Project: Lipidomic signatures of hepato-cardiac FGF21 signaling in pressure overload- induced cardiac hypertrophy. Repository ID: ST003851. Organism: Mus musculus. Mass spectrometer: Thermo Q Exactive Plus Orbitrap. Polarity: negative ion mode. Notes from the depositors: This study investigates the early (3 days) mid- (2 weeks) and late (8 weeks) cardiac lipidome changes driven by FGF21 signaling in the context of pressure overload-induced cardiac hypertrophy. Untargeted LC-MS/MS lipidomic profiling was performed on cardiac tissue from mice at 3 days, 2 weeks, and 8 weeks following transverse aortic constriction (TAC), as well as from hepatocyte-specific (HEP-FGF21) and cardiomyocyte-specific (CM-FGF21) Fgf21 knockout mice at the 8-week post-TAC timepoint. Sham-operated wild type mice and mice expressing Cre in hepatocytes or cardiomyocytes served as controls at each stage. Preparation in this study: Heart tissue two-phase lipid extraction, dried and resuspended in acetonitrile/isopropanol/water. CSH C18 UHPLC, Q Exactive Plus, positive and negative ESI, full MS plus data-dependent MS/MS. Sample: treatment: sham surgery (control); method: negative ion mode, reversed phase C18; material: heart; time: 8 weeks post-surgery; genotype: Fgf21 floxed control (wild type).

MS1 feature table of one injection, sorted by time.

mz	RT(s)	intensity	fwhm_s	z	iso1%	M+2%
311.1636	574	1.6e5	27	-	-	-
726.6454	574	1.5e5	18	1	46	-
567.0285	574	5.9e4	4	-	-	-
695.5043	574	5.8e4	14	-	-	-
922.4759	575	3.4e5	16	-	-	-
1028.8702	575	2.9e5	15	1	61	-
843.5356	575	1.7e5	13	-	-	-
477.0381	575	9.9e4	12	-	-	-
184.8576	575	9.9e4	16	-	-	-
1044.8568	575	9.7e4	17	-	-	-
1100.7357	575	7.4e4	6	-	-	-
481.3326	575	6.9e4	23	-	-	-
231.0047	575	6.4e4	100	-	-	-
729.6160	576	3.6e5	17	-	-	-
780.5546	576	3.1e5	10	-	-	-
325.1807	576	1.6e5	20	-	-	-
214.8457	576	1.3e5	13	-	-	-
1327.0747	576	1.2e5	5	-	-	-
159.9776	576	9.2e4	40	-	-	-
541.0502	576	7.6e4	11	-	-	-
876.7120	576	6.5e4	4	-	-	-
413.0258	576	5.9e4	46	-	-	-
550.5209	577	2.1e5	10	1	39	-
182.8555	577	1.9e5	16	-	-	-
214.8507	577	1.4e5	16	-	-	-
727.4027	577	1.1e5	10	-	-	-
211.8462	577	1.1e5	11	-	-	-
577.0316	577	9.7e4	10	-	-	-
747.6171	577	9.6e4	17	-	-	-
212.8449	577	9.3e4	10	-	-	-
435.0271	577	7.3e4	13	-	-	-
187.0966	577	7.3e4	55	-	-	-
550.5111	577	6.7e4	7	-	-	-
1008.9018	577	6.7e4	5	-	-	-
399.0102	577	6.5e4	76	-	-	-
213.8463	577	6.5e4	12	-	-	-
174.8598	577	3.6e5	17	-	-	-
179.8590	577	2.4e5	17	-	-	-
176.8583	577	2.4e5	14	-	-	-
900.4865	577	2.1e5	7	1	64	-
